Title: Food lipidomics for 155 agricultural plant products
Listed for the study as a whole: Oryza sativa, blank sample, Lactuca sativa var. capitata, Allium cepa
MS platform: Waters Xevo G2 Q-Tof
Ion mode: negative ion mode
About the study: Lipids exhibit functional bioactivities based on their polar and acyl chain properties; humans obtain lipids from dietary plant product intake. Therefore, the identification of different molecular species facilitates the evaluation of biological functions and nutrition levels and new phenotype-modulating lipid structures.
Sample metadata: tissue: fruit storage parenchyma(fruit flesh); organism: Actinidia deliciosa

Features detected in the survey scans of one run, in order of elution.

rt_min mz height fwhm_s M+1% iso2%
2.02 109.039 5.5e2 8 - -
2.03 183.947 1.1e3 4 - -
2.07 435.958 5.7e2 6 - -
2.08 389.953 7.0e2 2 - -
2.11 180.837 8.4e2 7 - -
2.11 322.721 5.3e2 2 - -
2.18 610.373 1.1e4 5 29 8
2.18 550.355 1.4e3 5 - -
2.26 320.715 5.2e2 2 - -
2.28 176.843 1.2e3 30 - -
2.28 176.842 8.3e2 3 - -
2.28 192.024 7.6e2 16 - -
2.29 183.945 1.2e3 4 - -
2.29 447.963 7.9e2 4 - -
2.29 115.002 5.9e2 3 - -
2.29 611.377 5.5e2 4 - -
2.32 100.933 9.7e2 5 - -
2.32 178.842 1.8e3 95 - -
2.32 610.369 9.7e2 4 - -
2.35 133.013 7.8e2 4 - -
2.39 389.958 6.2e2 2 - -
2.39 184.953 5.3e2 2 - -
2.39 158.976 5.5e2 12 - -
2.42 183.948 9.2e2 5 - -
2.51 180.843 6.9e2 4 - -
2.52 447.962 8.9e2 3 - -
2.54 192.027 5.7e2 2 - -
2.54 279.912 6.4e2 2 - -
2.57 183.947 7.3e2 2 - -
2.58 129.020 5.8e2 1 - -
2.59 447.961 6.0e2 5 - -
2.61 322.718 6.0e2 2 - -
2.62 158.978 6.3e2 1 - -
2.65 139.957 7.4e2 1 - -
2.66 320.715 6.4e2 2 - -
2.67 192.022 5.4e2 3 - -
2.68 176.844 8.8e2 7 - -
2.75 133.015 1.0e3 9 - -
2.78 178.843 1.7e3 37 - -
2.78 447.959 6.4e2 4 - -
